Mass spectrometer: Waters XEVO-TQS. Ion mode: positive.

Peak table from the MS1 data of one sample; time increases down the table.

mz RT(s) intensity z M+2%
388.907 22 7.1e6 - -
710.021 25 6.9e6 - -
542.583 32 6.9e6 - -
117.845 47 1.5e7 - -
750.536 51 1.2e7 - -
610.237 57 1.6e7 - -
685.251 57 1.6e7 - -
239.647 57 1.6e7 - -
685.443 57 1.5e7 - -
685.635 57 1.5e7 - -
685.827 57 1.5e7 - -
685.059 57 1.5e7 - -
683.267 57 1.5e7 - -
685.955 57 1.5e7 - -
610.301 57 1.5e7 - -
685.763 57 1.5e7 - -
685.315 57 1.5e7 - -
610.365 57 1.4e7 - -
686.019 57 1.4e7 - -
685.891 57 1.4e7 - -
685.507 57 1.4e7 - -
685.123 57 1.4e7 - -
685.571 57 1.3e7 - -
685.379 57 1.3e7 - -
759.113 57 1.3e7 - -
757.385 57 1.3e7 - -
759.369 57 1.2e7 - -
757.321 57 1.2e7 - -
759.689 57 1.2e7 - -
759.433 57 1.2e7 - -
759.753 57 1.1e7 - -
759.049 57 1.1e7 - -
759.881 57 1.1e7 - -
759.305 57 1.1e7 - -
759.561 57 1.0e7 - -
759.177 57 1.0e7 - -
489.843 57 1.0e7 - -
759.817 57 9.7e6 - -
759.497 57 9.6e6 - -
534.199 57 9.5e6 - -
750.984 60 1.1e7 - -
460.209 63 1.6e7 - -
460.401 63 1.5e7 - -
569.914 63 1.4e7 - -
325.926 63 1.3e7 - -
401.772 63 1.3e7 - -
488.115 63 1.2e7 - -
569.850 63 1.2e7 - -
577.850 63 9.9e6 - -
759.945 63 9.4e6 - -
571.066 63 8.1e6 - -
488.243 66 1.3e7 - -
326.310 66 1.3e7 - -
326.438 70 1.3e7 - -
401.708 70 1.2e7 - -
388.971 70 9.3e6 - -
326.502 70 9.0e6 - -
158.105 70 8.7e6 - -
488.307 73 1.3e7 - -
542.455 73 8.9e6 - -
535.735 73 7.8e6 - -
460.465 76 1.4e7 - -
516.661 76 9.3e6 - -
430.318 76 7.7e6 - -
388.587 79 1.2e7 - -
158.041 79 9.7e6 - -
610.941 79 9.3e6 - -
429.806 79 7.7e6 - -
157.657 79 7.5e6 - -
326.182 82 1.3e7 - -
457.521 82 1.1e7 - -
389.355 82 8.3e6 - -
429.934 82 7.7e6 - -
326.118 85 1.4e7 - -
570.554 85 1.3e7 - -
180.570 85 1.1e7 - -
180.634 85 1.1e7 - -
157.721 85 1.0e7 - -
388.651 85 9.5e6 - -
157.785 85 9.3e6 - -
157.849 85 9.3e6 - -
157.977 85 8.9e6 - -
535.671 85 7.8e6 - -
542.263 89 1.1e7 - -
389.291 89 9.7e6 - -
157.913 89 9.3e6 - -
430.254 89 9.1e6 - -
388.907 89 8.8e6 - -
335.079 89 8.8e6 - -
569.722 89 7.8e6 - -
363.241 89 7.5e6 - -
488.051 92 1.2e7 - -
542.391 92 1.2e7 - -
488.435 92 1.1e7 - -
542.199 92 9.7e6 - -
363.049 92 9.5e6 - -
402.540 92 8.9e6 - -
136.983 95 1.6e7 - -
303.524 95 1.3e7 - -
240.479 95 1.1e7 - -
